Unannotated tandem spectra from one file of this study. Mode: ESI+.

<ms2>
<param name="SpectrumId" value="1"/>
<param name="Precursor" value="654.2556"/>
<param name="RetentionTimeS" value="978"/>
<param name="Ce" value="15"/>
<mz_values>92.9537 117.1494 146.8948 163.9127 182.1175 212.2708 229.8353 233.9314 250.8808 254.9440 258.9851 309.7942 340.7569 417.0378 427.4350 478.2226 502.8627 525.6370 529.8904 535.7578 569.2532 574.9120 654.2556</mz_values>
<intensity_values>3.9 4.5 4.0 3.5 7.9 2.1 3.5 2.7 4.1 4.0 3.9 4.6 4.0 3.9 4.1 43.3 3.7 4.7 3.8 4.3 3.7 4.2 100.0</intensity_values>
</ms2>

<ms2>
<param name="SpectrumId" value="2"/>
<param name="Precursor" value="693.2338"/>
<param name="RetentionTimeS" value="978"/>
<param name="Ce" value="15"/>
<mz_values>83.9172 100.0974 132.1386 149.0399 151.0860 154.0688 178.2252 186.0765 192.2429 204.0871 280.1445 282.0164 314.1211 348.7733 354.0653 368.6576 405.9592 448.6898 466.3018 490.1534 540.1719 612.0017 624.8905 655.5516</mz_values>
<intensity_values>2.2 1.6 2.3 2.3 1.4 8.5 6.0 13.5 2.2 100.0 2.1 2.1 3.8 2.2 2.2 2.1 1.7 2.5 2.1 2.8 20.6 2.2 2.0 2.2</intensity_values>
</ms2>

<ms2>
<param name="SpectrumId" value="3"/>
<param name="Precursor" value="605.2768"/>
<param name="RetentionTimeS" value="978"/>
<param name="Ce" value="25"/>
<mz_values>55.0804 56.9948 64.9768 111.0142 121.8805 156.9458 163.8319 213.2050 266.8254 310.0561 322.0712 348.8363 429.1451 436.6641 459.8608 492.3984 492.4443 510.9173 605.2764</mz_values>
<intensity_values>2.2 1.6 1.4 2.4 1.3 2.1 2.2 2.8 2.7 2.4 2.6 2.2 11.4 2.3 2.0 2.6 2.4 2.4 100.0</intensity_values>
</ms2>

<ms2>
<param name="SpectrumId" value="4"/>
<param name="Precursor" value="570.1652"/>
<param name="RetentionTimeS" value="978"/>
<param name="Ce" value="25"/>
<mz_values>94.1216 108.9070 205.9501 211.0757 212.0836 213.0370 245.0634 249.9359 283.0427 300.0695 309.3212 315.1999 332.0957 347.7156 391.0635 409.2823 435.1988 541.9989</mz_values>
<intensity_values>4.6 4.5 4.7 90.3 5.1 11.4 13.2 4.7 4.6 100.0 2.7 4.6 100.0 4.5 4.4 4.8 4.5 4.1</intensity_values>
</ms2>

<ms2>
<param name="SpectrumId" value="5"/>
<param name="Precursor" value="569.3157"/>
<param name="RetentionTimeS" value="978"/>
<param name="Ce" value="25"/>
<mz_values>55.9032 88.0974 107.9484 128.1085 139.1776 161.9799 178.2254 211.0759 300.0692 332.0953 356.4295 407.2649 407.7505 437.7743 494.3138 540.7546 569.3156</mz_values>
<intensity_values>3.4 3.3 5.6 6.1 4.0 5.4 20.1 68.8 39.2 26.0 4.9 5.9 3.8 6.3 5.3 5.0 100.0</intensity_values>
</ms2>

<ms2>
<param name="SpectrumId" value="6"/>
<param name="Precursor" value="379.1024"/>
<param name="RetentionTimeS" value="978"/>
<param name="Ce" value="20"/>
<mz_values>55.9953 73.0994 80.0107 110.1410 114.8557 115.0317 123.1433 137.0335 158.1972 161.0603 173.0963 199.0220 203.0684 230.8896 281.1179 304.2032 307.1136 308.9530 327.0826 333.1340 335.7467 351.1028 355.9822 379.1013</mz_values>
<intensity_values>2.3 4.3 2.8 4.6 3.2 3.7 2.1 4.0 4.1 6.1 9.6 7.0 100.0 4.2 4.1 3.5 18.4 3.8 4.0 4.1 3.9 18.1 4.3 23.4</intensity_values>
</ms2>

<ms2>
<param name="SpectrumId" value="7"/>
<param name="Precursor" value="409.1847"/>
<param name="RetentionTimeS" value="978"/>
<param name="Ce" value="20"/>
<mz_values>70.9469 108.1122 116.1266 119.1497 133.0050 178.9441 233.0801 233.1161 234.1133 294.0874 300.7247 344.3130 350.7037 403.4492 409.1839</mz_values>
<intensity_values>1.2 1.3 1.2 0.9 1.3 1.3 3.5 9.3 1.4 1.2 1.3 0.7 1.3 0.7 100.0</intensity_values>
</ms2>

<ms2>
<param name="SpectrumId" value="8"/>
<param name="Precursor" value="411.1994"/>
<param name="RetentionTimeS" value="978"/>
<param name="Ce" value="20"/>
<mz_values>92.0917 99.0258 104.0280 124.1378 178.2263 199.0216 199.1471 217.1584 234.1129 235.0967 235.1162 235.1317 235.1456 235.1670 237.1529 287.0478 295.0265 307.0269 365.1485 370.0480 399.0701 409.4323 411.1981</mz_values>
<intensity_values>2.6 2.0 2.4 1.7 6.4 7.1 2.0 3.2 5.1 12.3 9.0 8.4 3.3 100.0 2.4 2.4 6.4 3.1 4.2 2.3 2.5 2.2 84.0</intensity_values>
</ms2>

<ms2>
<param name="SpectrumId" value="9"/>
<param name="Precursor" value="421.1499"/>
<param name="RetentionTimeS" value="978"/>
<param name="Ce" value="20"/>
<mz_values>55.0316 71.0855 97.1321 101.9634 125.0377 159.9860 174.9377 198.0314 206.0661 212.0472 212.0582 227.0374 237.1028 241.0940 245.0683 245.0807 245.1153 245.1645 287.0598 313.1738 352.8058 363.9234 397.9670 403.1373 421.1471</mz_values>
<intensity_values>1.2 2.7 1.9 2.1 2.0 1.1 1.4 5.7 3.8 3.7 2.0 5.4 2.4 2.1 6.4 13.3 51.8 4.2 1.9 2.2 1.9 1.8 1.5 34.4 100.0</intensity_values>
</ms2>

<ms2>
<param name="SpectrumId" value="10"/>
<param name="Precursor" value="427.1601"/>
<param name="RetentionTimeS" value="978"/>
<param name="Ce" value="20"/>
<mz_values>70.9314 93.9156 129.0548 140.0414 146.8657 160.8087 166.9182 181.1577 191.1063 209.1481 251.1258 251.1620 262.0179 267.9366 269.1431 280.0274 297.1376 311.1539 323.1533 339.1487 341.9922 367.1443 389.2577 427.1640</mz_values>
<intensity_values>4.3 3.4 4.9 2.6 3.3 3.8 2.3 3.9 4.2 3.9 69.9 4.4 13.3 2.3 16.1 4.0 4.8 4.5 3.8 5.7 5.7 8.3 3.7 100.0</intensity_values>
</ms2>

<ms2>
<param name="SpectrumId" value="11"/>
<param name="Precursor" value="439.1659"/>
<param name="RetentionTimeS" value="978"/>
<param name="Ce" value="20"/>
<mz_values>77.9239 109.0523 138.8530 152.8038 178.9688 179.9172 183.1021 240.8844 263.0915 263.1262 263.1388 281.0702 310.1216 351.1130 393.0648 397.1545 406.3569 406.4446 410.4390 411.0745 439.1648</mz_values>
<intensity_values>3.4 3.3 3.5 3.6 3.2 3.3 3.3 3.2 12.8 5.9 8.4 3.8 29.7 3.0 15.9 9.8 3.2 3.4 3.3 17.1 100.0</intensity_values>
</ms2>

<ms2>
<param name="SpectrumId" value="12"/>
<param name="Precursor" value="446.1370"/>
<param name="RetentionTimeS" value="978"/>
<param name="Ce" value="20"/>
<mz_values>63.9347 87.1222 141.0360 216.0383 254.0724 268.0872 269.1053 270.1026 270.1400 280.9891 286.0975 288.1132 308.0568 309.1475 330.1263 342.7821 378.1017 381.8590 386.8855 387.4029 390.0786 400.0975 401.6910 421.6617 422.0942 428.1240 440.8466 446.1361</mz_values>
<intensity_values>4.0 4.1 4.1 4.2 11.3 100.0 8.7 58.6 6.6 7.3 8.4 42.4 4.2 4.2 4.3 4.5 4.7 4.2 4.6 4.2 4.1 4.2 4.2 4.0 4.0 7.3 4.2 29.1</intensity_values>
</ms2>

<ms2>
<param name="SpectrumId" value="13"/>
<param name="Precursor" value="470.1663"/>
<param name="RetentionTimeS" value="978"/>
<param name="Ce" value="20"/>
<mz_values>81.0335 100.9270 137.0599 144.9125 160.1636 167.0703 198.1473 209.0809 277.1073 294.1383 294.1730 306.0133 336.1519 405.9302 437.4354 449.9200 459.4863 460.4489</mz_values>
<intensity_values>8.9 3.9 3.9 4.0 3.8 6.5 3.4 100.0 15.9 13.1 5.2 4.0 3.9 4.2 3.5 4.2 3.8 4.8</intensity_values>
</ms2>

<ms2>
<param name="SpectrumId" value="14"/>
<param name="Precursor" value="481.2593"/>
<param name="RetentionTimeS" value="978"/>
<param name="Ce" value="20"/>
<mz_values>59.9801 180.1018 245.1650 290.2375 291.7647 301.8140 305.1579 305.1866 419.0731 432.0513 434.8639 481.2624</mz_values>
<intensity_values>3.2 3.3 5.9 3.4 3.3 3.3 3.2 10.1 2.7 3.2 4.3 100.0</intensity_values>
</ms2>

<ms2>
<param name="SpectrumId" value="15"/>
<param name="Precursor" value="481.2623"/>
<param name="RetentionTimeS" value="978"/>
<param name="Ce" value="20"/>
<mz_values>74.9398 120.0735 136.8797 141.8660 178.2266 180.1018 203.8004 245.1657 251.8524 282.9046 287.2003 305.1862 383.7841 399.0329 481.2623</mz_values>
<intensity_values>2.0 2.1 1.8 1.4 4.2 5.3 1.7 2.9 1.9 2.3 8.2 22.5 2.2 1.4 100.0</intensity_values>
</ms2>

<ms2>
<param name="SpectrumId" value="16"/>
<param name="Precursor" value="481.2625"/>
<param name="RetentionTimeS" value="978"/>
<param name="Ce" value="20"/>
<mz_values>69.8836 109.0133 113.0059 136.8731 180.1019 245.1650 268.1202 305.1626 305.1864 310.7154 329.1649 360.8236 436.1070 481.2633</mz_values>
<intensity_values>1.0 1.8 1.9 1.8 4.0 4.7 1.7 2.8 15.4 2.0 1.8 1.7 1.9 100.0</intensity_values>
</ms2>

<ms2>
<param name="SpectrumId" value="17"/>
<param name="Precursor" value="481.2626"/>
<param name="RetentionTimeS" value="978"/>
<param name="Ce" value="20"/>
<mz_values>53.9835 59.9565 80.9546 119.1569 131.8625 176.8573 219.9403 252.2508 265.2524 305.1021 305.1864 338.2081 429.3775 481.2630</mz_values>
<intensity_values>1.0 1.1 1.3 1.8 2.0 1.8 2.0 1.9 2.4 1.7 2.8 1.9 2.1 100.0</intensity_values>
</ms2>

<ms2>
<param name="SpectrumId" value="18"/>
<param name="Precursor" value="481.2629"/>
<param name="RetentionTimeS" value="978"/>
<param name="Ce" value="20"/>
<mz_values>111.0843 119.9377 166.0862 180.1018 225.7673 243.0506 245.1650 262.8651 287.1765 288.1348 304.1573 305.1020 305.1391 305.1611 305.1862 331.3557 335.8152 417.8152 419.0032 454.3085 458.4144 481.2623</mz_values>
<intensity_values>1.4 0.8 3.4 5.9 1.5 1.0 4.1 1.6 1.3 2.2 2.0 2.0 1.3 3.9 27.7 2.0 1.8 1.5 1.1 1.5 1.5 100.0</intensity_values>
</ms2>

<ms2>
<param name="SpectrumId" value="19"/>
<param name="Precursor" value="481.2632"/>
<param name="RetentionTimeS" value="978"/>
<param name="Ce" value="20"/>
<mz_values>76.0077 77.0259 77.8849 83.8660 95.0761 101.9418 108.9137 139.1037 142.9428 166.0598 245.1654 249.7956 251.8486 264.2256 287.1747 305.1871 311.9249 368.4532 472.5388 481.2631</mz_values>
<intensity_values>1.1 1.1 1.2 1.1 0.9 0.7 1.3 0.7 1.3 0.7 3.9 0.9 1.3 1.3 1.4 8.8 1.4 1.1 1.5 100.0</intensity_values>
</ms2>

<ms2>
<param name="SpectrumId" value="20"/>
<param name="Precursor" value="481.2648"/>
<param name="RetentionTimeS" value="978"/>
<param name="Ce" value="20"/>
<mz_values>63.0711 84.0307 180.1018 180.8116 184.9111 189.1109 203.0705 212.0205 228.1194 245.1650 279.0502 287.2006 291.0114 305.1581 305.1862 305.2089 319.9809 339.9260 350.8897 364.1380 365.1428 423.0060 453.2815 481.2624</mz_values>
<intensity_values>3.7 3.4 7.9 3.4 2.1 4.7 3.4 3.2 3.0 8.8 3.2 30.9 3.0 8.6 31.1 5.2 3.3 3.3 3.3 5.8 10.5 3.2 4.4 100.0</intensity_values>
</ms2>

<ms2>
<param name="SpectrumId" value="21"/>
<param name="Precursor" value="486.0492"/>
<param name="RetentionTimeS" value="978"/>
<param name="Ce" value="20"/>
<mz_values>178.2261 309.1670 310.1821 311.0229 311.1173 312.0289 327.0275 328.0261 328.0467 346.0353 356.0203 366.0427 370.0356 382.0359 384.0149 398.0300 410.0305 422.0302 424.0455 426.0253 428.0413 439.8420 440.0407 445.1372 456.0355 463.1507 468.0359 486.0479</mz_values>
<intensity_values>4.5 4.2 9.6 16.0 4.0 5.8 5.3 32.1 3.8 5.1 12.2 2.9 100.0 31.1 4.5 14.9 24.0 3.8 3.6 6.0 6.5 5.1 7.9 9.2 4.2 2.8 3.7 6.9</intensity_values>
</ms2>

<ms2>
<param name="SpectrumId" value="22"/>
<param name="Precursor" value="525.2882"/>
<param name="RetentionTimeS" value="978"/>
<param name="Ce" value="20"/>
<mz_values>75.0435 92.9241 94.8560 99.9349 133.8400 303.3296 314.8819 337.0572 377.0992 397.0010 456.8004 478.2316 482.7393 504.4154 525.2886</mz_values>
<intensity_values>4.0 3.6 2.2 4.3 3.7 4.6 4.3 4.8 5.4 3.9 3.9 5.1 4.3 3.8 100.0</intensity_values>
</ms2>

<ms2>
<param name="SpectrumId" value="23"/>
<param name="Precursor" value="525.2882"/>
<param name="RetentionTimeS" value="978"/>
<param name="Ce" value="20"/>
<mz_values>50.9115 89.0294 96.0120 328.0559 368.0270 377.1031 437.3948 480.1054 504.8539 515.3365 525.2883</mz_values>
<intensity_values>2.8 2.7 4.6 5.2 4.9 4.9 5.0 5.4 5.0 4.7 100.0</intensity_values>
</ms2>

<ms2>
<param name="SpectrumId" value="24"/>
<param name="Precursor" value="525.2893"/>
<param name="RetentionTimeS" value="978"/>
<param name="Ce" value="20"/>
<mz_values>57.0477 111.1073 139.8802 161.8750 170.1734 179.1305 192.1746 244.3076 249.2471 283.0964 339.1537 387.4684 467.4204 525.2892</mz_values>
<intensity_values>2.5 5.2 3.3 2.8 2.7 2.6 4.2 5.0 5.0 14.6 2.6 4.7 5.3 100.0</intensity_values>
</ms2>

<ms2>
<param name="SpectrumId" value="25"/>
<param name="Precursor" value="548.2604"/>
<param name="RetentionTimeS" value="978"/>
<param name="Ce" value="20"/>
<mz_values>67.9688 75.0614 78.9450 81.0735 89.0596 118.0112 133.0859 156.0766 178.2260 228.7397 276.0971 370.0354 422.8608 436.0214 437.0382 444.1374 548.2605</mz_values>
<intensity_values>1.0 1.6 1.8 1.8 2.0 1.7 4.0 2.7 3.7 1.7 2.1 1.7 1.8 2.0 1.6 1.7 100.0</intensity_values>
</ms2>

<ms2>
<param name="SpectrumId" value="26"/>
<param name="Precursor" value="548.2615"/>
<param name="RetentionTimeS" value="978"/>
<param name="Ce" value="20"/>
<mz_values>73.0588 120.8769 123.0774 131.9924 170.0922 208.7648 237.1032 246.2497 352.1034 357.6545 368.3031 427.1467 427.7259 488.0643 522.1607 523.8504 548.2610</mz_values>
<intensity_values>2.0 1.6 1.2 1.2 2.6 1.7 2.4 2.4 2.8 2.0 2.1 2.3 2.2 3.8 2.0 1.9 100.0</intensity_values>
</ms2>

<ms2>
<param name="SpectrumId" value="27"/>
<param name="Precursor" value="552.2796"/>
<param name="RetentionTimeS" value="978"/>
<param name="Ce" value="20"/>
<mz_values>60.9252 64.9740 84.8697 85.9350 102.9290 105.1168 114.0274 114.0661 114.8568 169.0436 178.2296 189.9666 204.1318 220.7745 237.1178 295.9975 311.3324 349.0220 376.1128 490.3738 535.6907 552.2805</mz_values>
<intensity_values>2.0 3.3 1.9 2.9 1.9 3.5 3.5 3.6 3.0 3.6 5.8 1.9 2.9 3.4 3.3 3.8 3.2 3.5 3.6 3.4 3.3 100.0</intensity_values>
</ms2>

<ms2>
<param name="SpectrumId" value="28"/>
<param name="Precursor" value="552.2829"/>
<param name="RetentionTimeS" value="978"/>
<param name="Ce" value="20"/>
<mz_values>53.0512 241.1991 400.8989 407.6812 409.0036 409.3899 527.1538 539.0453 552.2803</mz_values>
<intensity_values>5.0 4.8 4.8 4.3 5.1 3.1 4.6 4.7 100.0</intensity_values>
</ms2>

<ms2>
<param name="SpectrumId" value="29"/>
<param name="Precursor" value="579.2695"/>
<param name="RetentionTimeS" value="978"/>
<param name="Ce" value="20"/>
<mz_values>70.0949 116.0668 181.2122 186.1632 197.8459 204.8410 207.9362 230.9329 233.8546 332.1615 350.1760 389.2125 418.9889 463.2892 474.2662 491.2910 499.3706 502.1110 515.3406 535.2820 579.2719</mz_values>
<intensity_values>4.3 2.4 4.5 5.3 4.8 4.9 4.6 5.1 5.3 5.2 22.7 6.1 5.5 4.5 10.5 26.9 3.2 4.3 4.7 25.1 100.0</intensity_values>
</ms2>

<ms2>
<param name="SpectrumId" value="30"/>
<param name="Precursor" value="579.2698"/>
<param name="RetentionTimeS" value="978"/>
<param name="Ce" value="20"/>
<mz_values>117.8728 118.9778 133.0942 265.1223 283.1331 290.7709 320.2673 333.1485 350.1753 351.1598 357.0698 364.7214 368.1875 394.4744 407.2230 409.8676 473.2816 474.2647 491.2908 517.2749 535.2820 560.9655 579.2701</mz_values>
<intensity_values>3.3 4.6 5.6 6.6 10.7 4.4 4.8 5.5 40.9 4.6 6.5 4.0 4.9 4.1 7.3 4.3 5.4 13.6 28.5 3.9 30.6 4.6 100.0</intensity_values>
</ms2>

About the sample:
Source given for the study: Homo sapiens
Title: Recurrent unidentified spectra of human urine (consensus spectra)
